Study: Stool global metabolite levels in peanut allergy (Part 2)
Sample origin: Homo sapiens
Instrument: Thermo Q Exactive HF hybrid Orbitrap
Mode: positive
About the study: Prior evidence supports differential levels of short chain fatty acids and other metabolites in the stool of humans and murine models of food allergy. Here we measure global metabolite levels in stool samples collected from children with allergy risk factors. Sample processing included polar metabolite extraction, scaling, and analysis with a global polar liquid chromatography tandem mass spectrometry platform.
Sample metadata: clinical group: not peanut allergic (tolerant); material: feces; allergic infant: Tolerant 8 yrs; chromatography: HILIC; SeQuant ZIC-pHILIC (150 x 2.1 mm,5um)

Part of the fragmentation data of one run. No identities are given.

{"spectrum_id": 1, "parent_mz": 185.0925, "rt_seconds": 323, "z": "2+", "ms2": [[53.0394, 2], [66.0347, 2], [69.0343, 2], [69.0454, 4], [71.0498, 2], [77.9407, 2], [78.7111, 2], [80.0503, 2], [81.0342, 2], [86.0286, 2], [86.0968, 4], [94.0655, 6], [99.0446, 2], [107.0606, 2], [119.0606, 2], [120.0685, 29], [121.0762, 13], [123.0552, 6], [125.0606, 2], [136.0637, 2], [137.0708, 6], [139.0756, 2], [139.0868, 6], [149.0711, 57], [154.0737, 4], [155.0813, 4], [167.0817, 53], [185.0922, 100]]}

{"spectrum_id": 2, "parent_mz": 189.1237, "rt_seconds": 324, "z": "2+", "ms2": [[55.0550, 1], [69.0709, 5], [72.0816, 20], [81.7600, 1], [81.8151, 1], [81.8865, 1], [86.0971, 100], [89.5401, 1], [93.8503, 1], [115.0508, 4], [144.1019, 1], [189.1236, 9]]}

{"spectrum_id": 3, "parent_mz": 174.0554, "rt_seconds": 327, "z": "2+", "ms2": [[55.0188, 2], [91.0548, 3], [100.0763, 2], [104.0500, 2], [114.0918, 2], [118.0653, 2], [128.0497, 18], [128.1075, 1], [129.0450, 1], [132.0447, 7], [146.0602, 100], [156.1022, 6]]}

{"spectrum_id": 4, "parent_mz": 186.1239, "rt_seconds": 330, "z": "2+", "ms2": [[55.0551, 7], [56.0504, 1], [57.0344, 1], [59.0500, 3], [67.0552, 1], [68.0503, 5], [70.0660, 2], [73.0653, 2], [82.0658, 15], [84.0449, 3], [84.0814, 3], [94.0656, 3], [96.0452, 2], [98.0607, 2], [112.0517, 2], [112.0761, 28], [114.0665, 5], [126.0553, 3], [128.0709, 6], [138.0553, 7], [140.0707, 100], [140.1070, 32], [144.0658, 3], [150.0744, 2], [168.0673, 2], [168.0847, 2], [168.1019, 4], [186.1260, 25]]}

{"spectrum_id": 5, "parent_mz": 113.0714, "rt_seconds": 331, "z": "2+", "ms2": [[68.0503, 11], [70.0295, 11], [95.0610, 100], [96.0086, 8], [113.0714, 64]]}

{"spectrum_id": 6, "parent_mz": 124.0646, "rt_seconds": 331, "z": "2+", "ms2": [[53.0396, 6], [78.0346, 38], [80.0502, 100], [96.0450, 44]]}

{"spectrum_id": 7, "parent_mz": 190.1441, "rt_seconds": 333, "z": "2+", "ms2": [[58.0660, 6], [67.0551, 2], [68.0501, 2], [69.0708, 9], [70.0659, 8], [72.0815, 7], [73.0848, 5], [78.1083, 2], [84.0813, 7], [85.0652, 3], [86.0608, 10], [86.0971, 22], [87.1004, 24], [102.0922, 2], [112.0761, 3], [116.0500, 6], [116.0710, 3], [126.1280, 16], [128.0712, 3], [130.0869, 2], [144.0442, 2], [144.1024, 19], [144.1384, 100], [148.0972, 5], [162.0554, 9], [172.0969, 35], [172.1326, 10], [190.1437, 61]]}

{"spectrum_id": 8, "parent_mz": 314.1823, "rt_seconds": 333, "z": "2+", "ms2": [[57.0344, 16], [59.0501, 4], [64.4140, 3], [75.0447, 10], [81.0341, 4], [81.5902, 2], [83.0500, 3], [85.0291, 17], [85.3134, 3], [87.0447, 9], [89.4149, 2], [97.0292, 7], [101.0602, 26], [103.0399, 2], [113.0603, 8], [119.0708, 8], [131.0706, 14], [143.0704, 100], [149.0813, 7], [161.0811, 33], [167.0711, 3], [185.0812, 17], [205.1070, 3], [243.1227, 3], [261.1336, 8], [279.1440, 10], [296.1563, 3], [297.1547, 65]]}

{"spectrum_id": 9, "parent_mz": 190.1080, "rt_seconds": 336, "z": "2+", "ms2": [[55.0551, 2], [58.0660, 7], [67.0550, 4], [69.0706, 8], [70.0659, 9], [72.0816, 9], [73.0848, 6], [81.8181, 2], [84.0812, 8], [85.0655, 6], [86.0608, 8], [86.0971, 19], [87.1003, 24], [98.0604, 2], [102.0918, 6], [107.8783, 2], [112.0759, 2], [116.0498, 2], [116.0704, 5], [126.1279, 17], [128.0710, 2], [144.1022, 23], [144.1384, 100], [148.0966, 5], [162.0551, 9], [172.0967, 30], [172.1335, 10], [190.1072, 19]]}

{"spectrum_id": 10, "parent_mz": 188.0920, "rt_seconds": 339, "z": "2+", "ms2": [[56.0504, 10], [68.0503, 3], [69.0343, 2], [70.0660, 7], [74.0608, 4], [81.0341, 3], [81.7741, 2], [82.0658, 2], [83.0497, 2], [84.0451, 29], [86.0606, 7], [96.0814, 12], [98.0609, 16], [100.0764, 3], [107.8826, 2], [114.0556, 2], [118.0655, 3], [124.0760, 8], [126.0552, 2], [128.0708, 12], [140.0712, 3], [142.0865, 39], [146.0601, 8], [146.0812, 4], [152.0708, 3], [170.0813, 100], [170.1163, 2], [188.0921, 48]]}

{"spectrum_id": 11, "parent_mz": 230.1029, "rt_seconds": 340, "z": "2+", "ms2": [[69.0342, 5], [70.0660, 11], [71.0691, 4], [72.0450, 4], [72.0814, 4], [81.0342, 30], [83.0496, 4], [84.0452, 7], [86.0972, 20], [87.1003, 9], [96.0446, 6], [98.0603, 6], [99.0446, 8], [116.0710, 14], [117.0744, 11], [130.0503, 8], [140.0709, 8], [140.0898, 4], [166.0849, 4], [182.0806, 16], [184.0961, 4], [184.1322, 4], [189.1225, 4], [194.0798, 4], [201.1169, 5], [212.0918, 23], [212.1277, 4], [230.1008, 100]]}

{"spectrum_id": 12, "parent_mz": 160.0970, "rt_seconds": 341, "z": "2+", "ms2": [[53.0395, 1], [55.0552, 2], [56.0504, 1], [58.0661, 2], [70.0660, 10], [84.0452, 6], [86.0608, 2], [86.0971, 3], [87.0685, 5], [96.0813, 9], [98.0605, 2], [100.0761, 10], [114.0918, 100], [114.1280, 11], [124.0761, 2], [130.0865, 1], [142.0863, 9], [160.0970, 39]]}

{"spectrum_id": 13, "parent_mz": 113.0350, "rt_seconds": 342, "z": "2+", "ms2": [[68.0503, 12], [70.0295, 29], [82.0531, 1], [95.0249, 3], [95.0610, 100], [96.0086, 21], [113.0350, 83]]}

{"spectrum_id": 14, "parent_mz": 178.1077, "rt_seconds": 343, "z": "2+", "ms2": [[56.0506, 7], [57.0346, 2], [58.0661, 3], [60.0453, 19], [61.0117, 3], [72.0454, 8], [74.0608, 15], [82.0661, 7], [83.0499, 3], [84.0817, 9], [85.0531, 3], [85.1287, 2], [91.0547, 2], [93.5077, 2], [98.0609, 3], [98.0781, 2], [100.0764, 13], [102.0559, 8], [118.0866, 10], [130.0868, 9], [132.0847, 8], [133.0319, 34], [136.0763, 8], [136.0971, 40], [142.0867, 7], [160.0510, 8], [160.0970, 100], [178.1079, 22]]}

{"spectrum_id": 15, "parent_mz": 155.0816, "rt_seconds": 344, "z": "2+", "ms2": [[54.0348, 1], [68.0503, 4], [95.0610, 76], [109.0765, 10], [137.0712, 100], [155.0816, 55]]}

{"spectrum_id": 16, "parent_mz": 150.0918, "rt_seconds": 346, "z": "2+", "ms2": [[67.0551, 1], [80.0502, 2], [81.7486, 1], [81.7755, 1], [85.5072, 1], [85.5311, 1], [89.5567, 1], [93.8738, 1], [94.0660, 2], [104.0527, 1], [108.0447, 4], [109.0527, 4], [120.0444, 1], [122.0605, 5], [126.0553, 5], [133.0316, 1], [133.0513, 3], [150.0913, 100], [168.0656, 1]]}

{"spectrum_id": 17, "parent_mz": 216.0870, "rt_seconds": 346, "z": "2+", "ms2": [[59.0499, 3], [68.0503, 9], [70.0661, 7], [72.0815, 11], [73.0850, 6], [77.9672, 3], [77.9831, 3], [81.4691, 3], [84.0451, 50], [87.0446, 9], [113.0600, 3], [114.0551, 9], [116.0709, 18], [117.0745, 11], [124.0756, 3], [126.0912, 3], [130.0501, 100], [142.0504, 13], [152.0706, 16], [156.0655, 3], [170.0816, 12], [170.1180, 11], [180.0660, 4], [180.1021, 4], [181.0495, 9], [198.0766, 57], [198.1120, 25], [216.0858, 26]]}

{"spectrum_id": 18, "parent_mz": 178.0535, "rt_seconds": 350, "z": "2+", "ms2": [[56.0504, 7], [58.0662, 4], [60.0452, 22], [61.0116, 5], [62.0611, 2], [72.0451, 12], [74.0608, 21], [82.0656, 6], [83.0504, 2], [84.0815, 8], [86.0609, 2], [87.0272, 4], [87.0448, 5], [88.0764, 2], [89.0064, 4], [91.0549, 4], [100.0762, 15], [102.0556, 10], [118.0327, 6], [118.0864, 13], [119.0164, 4], [130.0867, 7], [132.0841, 9], [133.0319, 30], [136.0778, 8], [136.0968, 51], [142.0864, 9], [160.0969, 100]]}

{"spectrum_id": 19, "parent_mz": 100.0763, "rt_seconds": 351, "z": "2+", "ms2": [[55.0188, 4], [55.0551, 2], [56.0504, 12], [64.4114, 1], [69.4746, 1], [72.0811, 2], [72.3979, 1], [72.4023, 1], [75.4992, 1], [75.5144, 1], [75.5302, 1], [75.5816, 1], [78.8158, 1], [78.8483, 1], [78.8631, 1], [78.8888, 1], [78.9033, 1], [82.0659, 6], [82.3728, 1], [83.0497, 1], [83.0862, 2], [86.1446, 1], [86.1579, 1], [86.1886, 1], [90.2852, 1], [96.2192, 1], [100.0763, 100], [109.6613, 1]]}

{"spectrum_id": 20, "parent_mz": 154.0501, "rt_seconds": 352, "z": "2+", "ms2": [[53.0394, 1], [67.0424, 1], [70.0294, 3], [78.0346, 1], [80.0502, 2], [82.0658, 1], [96.0084, 1], [96.0449, 1], [108.0448, 6], [108.0813, 1], [110.0604, 5], [113.0350, 16], [126.0552, 9], [136.0396, 3], [136.0756, 2], [140.0344, 1], [154.0500, 100]]}

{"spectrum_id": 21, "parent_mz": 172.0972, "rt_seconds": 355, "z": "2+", "ms2": [[55.0551, 4], [56.0503, 2], [68.0502, 2], [69.6048, 1], [70.0658, 1], [72.0451, 3], [78.8554, 1], [78.8905, 1], [78.9557, 1], [82.0657, 4], [83.0736, 2], [84.0815, 23], [86.0608, 6], [86.3309, 1], [98.0605, 2], [98.0969, 4], [99.0434, 1], [102.0560, 1], [111.0443, 1], [114.0666, 71], [126.0552, 1], [126.0916, 81], [126.1278, 1], [128.0712, 1], [144.1022, 2], [154.0860, 7], [172.0966, 100], [181.3488, 1]]}

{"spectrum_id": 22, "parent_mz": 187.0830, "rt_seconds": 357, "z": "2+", "ms2": [[55.0551, 1], [56.0504, 1], [70.0660, 1], [72.0815, 4], [78.4649, 1], [78.5044, 1], [82.0659, 1], [85.7549, 1], [85.7898, 1], [86.0966, 3], [97.0287, 5], [99.0557, 13], [109.0766, 2], [115.0505, 100], [116.0711, 1], [125.0236, 4], [127.0396, 1], [127.0500, 1], [127.0870, 1], [141.0547, 1], [142.0863, 1], [144.0769, 48], [151.0392, 3], [169.0496, 10], [169.0982, 6], [170.0562, 16], [187.0797, 2]]}

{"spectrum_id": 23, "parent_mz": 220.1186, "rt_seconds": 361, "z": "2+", "ms2": [[57.0709, 2], [59.0500, 2], [67.0551, 2], [69.0706, 1], [70.0296, 3], [72.0452, 3], [72.0816, 2], [73.0850, 1], [85.0655, 1], [87.0810, 1], [90.0556, 33], [95.0498, 2], [98.0243, 3], [103.0758, 2], [116.0346, 5], [119.0351, 2], [121.0512, 2], [124.0759, 2], [136.0619, 2], [142.0864, 1], [148.0618, 15], [160.0626, 2], [174.1124, 1], [184.0968, 11], [202.1076, 19], [220.1189, 100]]}

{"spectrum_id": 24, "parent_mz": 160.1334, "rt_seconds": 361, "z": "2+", "ms2": [[55.0551, 2], [56.0504, 3], [58.0660, 4], [59.0501, 1], [59.0739, 2], [60.0817, 5], [70.0659, 2], [96.0813, 2], [100.0763, 100], [101.0601, 1], [114.0917, 18], [114.1280, 3], [118.0869, 1], [142.0863, 2], [160.1333, 35]]}

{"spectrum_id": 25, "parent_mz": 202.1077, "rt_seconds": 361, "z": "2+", "ms2": [[55.0552, 3], [70.0660, 5], [77.9444, 2], [82.0660, 2], [84.0451, 9], [85.5318, 2], [86.0608, 7], [86.0972, 5], [96.0814, 2], [96.2257, 2], [98.0240, 2], [98.0606, 15], [99.0448, 3], [102.0920, 3], [110.0968, 4], [112.0760, 3], [116.0348, 2], [124.0760, 3], [130.0504, 3], [138.0553, 2], [142.0870, 2], [156.0658, 6], [156.1019, 13], [156.1391, 6], [166.0869, 7], [184.0972, 68], [184.1344, 3], [202.1080, 100]]}

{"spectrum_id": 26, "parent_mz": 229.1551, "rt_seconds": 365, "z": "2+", "ms2": [[68.0504, 6], [70.0660, 33], [80.0502, 6], [86.0971, 64], [92.0501, 11], [107.0611, 6], [109.0764, 10], [115.0546, 24], [116.0710, 100], [120.0684, 9], [121.0763, 24], [133.0762, 23], [139.0866, 21], [142.0654, 8], [145.0759, 11], [147.0919, 19], [151.0865, 14], [163.0873, 10], [165.1272, 6], [168.0681, 8], [175.0870, 19], [181.0974, 10], [183.0920, 92], [193.0974, 51], [200.1162, 16], [211.1078, 89], [212.0378, 7], [229.1535, 25]]}

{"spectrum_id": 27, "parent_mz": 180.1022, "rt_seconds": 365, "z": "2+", "ms2": [[61.0114, 2], [72.4936, 2], [75.5751, 2], [78.8905, 1], [78.9352, 1], [78.9867, 1], [79.0021, 2], [79.0552, 2], [93.0707, 1], [94.0656, 2], [96.0449, 1], [103.0548, 2], [105.0703, 2], [112.0396, 24], [118.0656, 2], [119.0733, 16], [120.0815, 7], [121.0890, 6], [121.7934, 1], [131.6823, 1], [134.0966, 100], [138.0911, 1], [140.0348, 13], [152.0707, 2], [153.5870, 1], [162.0551, 1], [162.0916, 6], [180.1020, 75]]}

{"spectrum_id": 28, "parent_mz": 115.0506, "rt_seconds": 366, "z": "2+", "ms2": [[59.6878, 1], [69.0708, 6], [70.0658, 1], [71.9124, 1], [72.0452, 1], [73.0403, 3], [73.1340, 1], [77.9454, 1], [78.3786, 1], [78.4081, 1], [85.4898, 1], [85.5790, 1], [86.3658, 1], [87.0560, 1], [88.0400, 1], [89.5084, 1], [89.7018, 1], [96.2270, 1], [107.8800, 1], [115.0506, 100], [131.9029, 1]]}

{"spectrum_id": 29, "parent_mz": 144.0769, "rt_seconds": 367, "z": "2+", "ms2": [[69.0342, 2], [70.0660, 8], [98.0606, 29], [115.0506, 100], [126.0552, 2], [144.0774, 5]]}

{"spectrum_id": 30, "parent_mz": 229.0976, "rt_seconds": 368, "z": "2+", "ms2": [[61.0294, 3], [65.0396, 3], [68.0504, 3], [70.0659, 15], [86.0971, 24], [92.0503, 5], [109.0765, 3], [115.0547, 14], [116.0709, 41], [120.0688, 5], [121.0762, 13], [133.0762, 14], [139.0868, 9], [142.0652, 4], [145.0761, 6], [147.0917, 12], [151.0867, 9], [163.0867, 4], [168.0673, 4], [175.0865, 11], [181.0977, 4], [183.0919, 57], [193.0974, 30], [200.1159, 6], [211.1078, 58], [212.0369, 4], [212.0911, 3], [229.0965, 100]]}

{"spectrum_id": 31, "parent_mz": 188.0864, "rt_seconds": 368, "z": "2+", "ms2": [[55.0551, 3], [56.0504, 6], [60.0453, 4], [68.0502, 4], [70.0661, 1], [82.0658, 2], [83.0498, 3], [84.0451, 38], [86.0606, 1], [96.0813, 15], [98.0604, 1], [99.0558, 4], [100.0591, 5], [101.0603, 1], [110.0606, 3], [111.0445, 5], [115.0505, 23], [116.0543, 32], [124.0760, 8], [126.0552, 3], [128.0708, 10], [142.0323, 2], [142.0863, 12], [144.0769, 6], [145.0810, 22], [152.0710, 6], [170.0813, 100], [171.0597, 8]]}

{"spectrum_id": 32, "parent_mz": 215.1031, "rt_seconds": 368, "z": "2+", "ms2": [[55.0550, 10], [70.0660, 45], [72.0816, 55], [78.0430, 2], [80.0502, 5], [95.0610, 2], [109.0766, 6], [116.0710, 100], [120.0683, 2], [121.0765, 8], [122.0840, 2], [123.0554, 8], [123.0913, 2], [125.0706, 2], [132.0683, 2], [133.0761, 7], [137.0714, 4], [149.0710, 8], [151.0748, 2], [151.0870, 2], [155.0815, 2], [161.0711, 5], [167.0819, 17], [169.0974, 5], [179.0824, 17], [197.0932, 24], [197.1275, 2], [215.1027, 55]]}

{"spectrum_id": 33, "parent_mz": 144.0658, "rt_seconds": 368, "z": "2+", "ms2": [[69.0342, 2], [70.0659, 9], [98.0606, 33], [115.0505, 100], [126.0553, 2], [144.0656, 12]]}

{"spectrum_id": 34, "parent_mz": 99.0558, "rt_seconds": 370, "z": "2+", "ms2": [[54.0348, 2], [78.0385, 1], [81.0454, 100], [81.5863, 1], [81.6220, 1], [85.2889, 1], [85.3743, 1], [89.2997, 1], [99.0557, 13], [103.2459, 1]]}

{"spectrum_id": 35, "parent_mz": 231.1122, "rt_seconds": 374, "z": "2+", "ms2": [[58.0660, 6], [70.0659, 3], [74.0244, 1], [76.0804, 2], [79.4211, 3], [79.4698, 1], [82.9922, 1], [84.0814, 12], [86.8043, 1], [88.0764, 100], [90.8850, 1], [118.0653, 4], [123.0918, 5], [130.0653, 13], [143.0735, 16], [144.0809, 4], [146.0601, 2], [154.0651, 2], [156.0813, 2], [157.0888, 2], [158.0967, 49], [168.0811, 8], [168.1380, 7], [188.0710, 19], [213.0751, 2], [213.1248, 10], [214.0865, 23], [231.1113, 19]]}

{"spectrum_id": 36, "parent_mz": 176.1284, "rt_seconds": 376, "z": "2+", "ms2": [[55.0551, 2], [56.0505, 4], [68.0501, 1], [70.0661, 6], [70.6984, 1], [71.0501, 1], [74.0608, 8], [77.9433, 1], [78.6679, 1], [78.8700, 1], [84.0450, 2], [84.0818, 1], [85.0656, 1], [86.0707, 1], [88.0764, 3], [98.0605, 1], [102.0557, 1], [103.0546, 1], [112.1125, 8], [114.0554, 1], [116.0709, 1], [130.0654, 18], [130.0867, 7], [130.1229, 100], [134.0815, 4], [158.0819, 10], [158.1182, 2], [176.1285, 41]]}

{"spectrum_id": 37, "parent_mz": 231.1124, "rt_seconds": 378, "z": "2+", "ms2": [[58.0659, 7], [70.0660, 2], [72.0817, 2], [77.9413, 2], [81.5353, 2], [84.0815, 17], [85.3327, 1], [86.3626, 2], [88.0764, 100], [118.0655, 4], [121.7826, 2], [123.0920, 5], [130.0652, 13], [143.0729, 14], [144.0803, 3], [146.0605, 2], [154.0650, 3], [156.0811, 1], [158.0965, 50], [167.0729, 2], [168.0813, 9], [168.1384, 14], [185.1645, 2], [188.0707, 18], [213.0748, 2], [213.1240, 15], [214.0863, 22], [231.1115, 21]]}

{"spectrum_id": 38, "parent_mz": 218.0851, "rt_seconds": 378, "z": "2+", "ms2": [[55.0552, 2], [64.4165, 1], [73.0114, 10], [75.4027, 1], [75.4789, 1], [77.9446, 1], [78.6644, 1], [78.6804, 1], [78.7163, 1], [82.0658, 15], [84.0451, 1], [86.0351, 1], [96.0454, 3], [112.0755, 1], [121.7914, 1], [128.0710, 6], [138.0547, 9], [158.0811, 3], [168.0652, 2], [172.0786, 8], [172.0956, 2], [172.1329, 2], [182.0813, 2], [184.4853, 1], [200.0736, 1], [200.0921, 9], [200.1276, 8], [218.0841, 100]]}

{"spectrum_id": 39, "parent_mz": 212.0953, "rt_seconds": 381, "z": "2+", "ms2": [[55.0187, 1], [58.0660, 4], [59.0499, 1], [72.0815, 3], [83.0610, 1], [87.0445, 2], [88.0763, 1], [90.0920, 2], [93.0452, 1], [95.0609, 1], [109.0760, 1], [110.0716, 12], [123.0113, 2], [126.0552, 5], [148.0753, 1], [156.0768, 6], [166.0867, 1], [166.0986, 5], [176.0707, 6], [194.0794, 6], [212.0943, 100]]}

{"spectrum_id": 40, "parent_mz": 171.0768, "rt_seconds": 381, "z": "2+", "ms2": [[55.0551, 5], [56.0502, 2], [58.0660, 27], [72.0453, 7], [72.0813, 5], [77.9467, 2], [78.2590, 2], [80.0499, 1], [81.0452, 4], [81.8718, 1], [84.0450, 2], [85.6389, 1], [89.0713, 5], [95.0611, 8], [96.0687, 31], [96.0811, 5], [97.0765, 12], [108.0808, 4], [111.0557, 2], [114.0917, 2], [125.0712, 58], [125.1073, 8], [126.0908, 1], [143.1180, 4], [153.0642, 7], [154.1222, 4], [156.0642, 2], [171.0761, 100]]}

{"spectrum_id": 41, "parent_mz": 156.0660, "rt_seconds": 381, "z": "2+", "ms2": [[55.0187, 5], [60.0453, 7], [65.0394, 9], [68.0502, 5], [74.7949, 2], [78.0471, 2], [78.0526, 2], [80.0503, 2], [81.5567, 2], [82.0658, 7], [85.3024, 3], [85.3088, 2], [85.3410, 2], [86.0606, 7], [89.3193, 2], [89.3596, 2], [93.6194, 2], [93.6635, 2], [96.0451, 18], [96.0642, 2], [97.0288, 9], [109.0523, 15], [110.0605, 34], [110.0708, 14], [114.0553, 32], [115.0506, 20], [138.0551, 100], [156.0654, 58]]}

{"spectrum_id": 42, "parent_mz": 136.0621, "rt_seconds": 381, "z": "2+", "ms2": [[91.0550, 1], [94.0405, 2], [119.0355, 10], [136.0620, 100]]}

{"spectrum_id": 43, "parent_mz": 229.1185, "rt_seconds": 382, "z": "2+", "ms2": [[70.0659, 5], [86.0971, 9], [92.0502, 3], [94.0657, 2], [115.0547, 10], [116.0709, 16], [120.0686, 2], [121.0762, 7], [132.0686, 2], [133.0761, 6], [139.0864, 3], [142.0653, 3], [145.0758, 2], [147.0915, 5], [151.0872, 3], [168.0687, 2], [175.0870, 4], [181.0973, 2], [182.0845, 2], [183.0919, 40], [184.0427, 4], [186.1124, 2], [188.0708, 2], [193.0975, 15], [194.0808, 2], [211.1078, 30], [212.0921, 2], [229.1186, 100]]}

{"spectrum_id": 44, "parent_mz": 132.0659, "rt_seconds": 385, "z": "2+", "ms2": [[70.6991, 5], [71.9287, 5], [74.9984, 5], [78.2523, 5], [78.2933, 6], [78.3184, 7], [78.3451, 6], [78.3525, 6], [78.3821, 4], [78.3880, 4], [81.8207, 5], [81.8728, 6], [85.5332, 4], [85.5423, 5], [85.5979, 6], [85.6367, 5], [85.6777, 4], [86.0971, 47], [86.3658, 5], [90.0556, 100], [93.8408, 4], [94.0650, 4], [96.2276, 4], [98.6254, 4], [103.4921, 5], [107.8813, 7], [114.0916, 25], [121.7876, 5]]}

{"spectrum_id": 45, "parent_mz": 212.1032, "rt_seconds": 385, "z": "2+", "ms2": [[55.0188, 14], [58.0660, 34], [59.0499, 7], [72.0816, 25], [83.0612, 19], [87.0448, 21], [88.0760, 8], [90.0921, 16], [93.0451, 8], [95.0610, 7], [110.0717, 100], [123.0114, 20], [126.0552, 47], [134.0602, 9], [148.0755, 4], [156.0770, 59], [166.0860, 6], [166.0985, 42], [168.0683, 4], [176.0709, 50], [194.0796, 59]]}

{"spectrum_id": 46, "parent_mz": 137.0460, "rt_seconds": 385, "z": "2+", "ms2": [[55.0299, 2], [67.0301, 1], [82.0407, 1], [94.0405, 2], [110.0353, 8], [119.0355, 4], [120.0196, 1], [137.0460, 100]]}

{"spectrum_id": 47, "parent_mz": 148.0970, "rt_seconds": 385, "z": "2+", "ms2": [[58.8591, 7], [58.9392, 9], [67.0552, 39], [69.0712, 9], [69.2618, 7], [77.9474, 14], [78.8488, 7], [78.9778, 7], [81.9653, 7], [82.0044, 9], [85.0658, 32], [86.0608, 8], [89.8284, 9], [96.2330, 9], [99.3152, 8], [113.0601, 70], [130.0872, 38], [130.9275, 8], [131.0704, 100], [137.3106, 9], [148.0972, 10], [152.7148, 11], [156.8005, 7], [159.0768, 7]]}

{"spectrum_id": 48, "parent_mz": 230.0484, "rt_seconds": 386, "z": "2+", "ms2": [[55.0551, 1], [58.9959, 15], [70.0658, 4], [71.0499, 4], [86.0969, 3], [86.9905, 2], [98.0607, 4], [100.0219, 3], [111.0443, 1], [115.0212, 5], [116.0577, 1], [116.0713, 1], [126.0551, 13], [138.0551, 2], [140.0707, 4], [143.1183, 1], [156.0477, 2], [166.0326, 1], [182.0811, 4], [184.0428, 55], [184.0953, 15], [189.1233, 2], [194.0809, 3], [194.1010, 4], [202.0525, 4], [212.0911, 6], [212.1098, 5], [230.0482, 100]]}

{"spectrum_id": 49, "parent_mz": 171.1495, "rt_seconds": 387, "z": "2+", "ms2": [[55.0551, 7], [58.0660, 40], [72.0451, 5], [72.0815, 6], [78.9151, 2], [78.9231, 2], [78.9756, 2], [79.0734, 2], [81.0455, 3], [84.0447, 2], [86.0967, 2], [86.1604, 2], [86.2506, 2], [89.0716, 6], [94.6589, 2], [95.0610, 20], [96.0687, 66], [97.0767, 21], [125.0711, 71], [125.1073, 9], [143.1173, 2], [153.0660, 6], [153.1023, 5], [153.1385, 3], [153.5833, 2], [154.1224, 7], [156.0639, 3], [171.1492, 100]]}

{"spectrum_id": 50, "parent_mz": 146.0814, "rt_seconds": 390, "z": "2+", "ms2": [[55.0189, 1], [55.0550, 3], [56.0504, 13], [58.0660, 2], [67.0551, 1], [70.0657, 2], [72.0816, 5], [74.0608, 5], [78.7771, 1], [78.8448, 1], [82.0658, 22], [83.0498, 2], [84.0451, 37], [86.0608, 5], [86.1011, 1], [86.1063, 1], [86.2654, 1], [91.0547, 4], [94.5017, 1], [98.0606, 6], [100.0762, 71], [100.1126, 30], [110.0605, 19], [118.0654, 1], [128.0498, 10], [128.0708, 21], [129.0446, 1], [146.0812, 100]]}

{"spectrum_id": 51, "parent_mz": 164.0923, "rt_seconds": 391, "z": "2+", "ms2": [[56.0503, 16], [57.0345, 3], [62.0611, 4], [72.0453, 7], [74.0609, 46], [74.8544, 3], [75.0272, 12], [77.9492, 3], [78.1754, 3], [81.5751, 2], [85.3228, 2], [86.3701, 3], [88.0765, 4], [90.0558, 4], [100.0251, 9], [100.0765, 8], [103.0545, 15], [118.0348, 3], [118.0862, 14], [120.0812, 34], [122.0604, 7], [128.0500, 3], [136.0770, 6], [136.0969, 43], [146.0613, 23], [146.0812, 100], [147.0655, 3], [164.0928, 18]]}
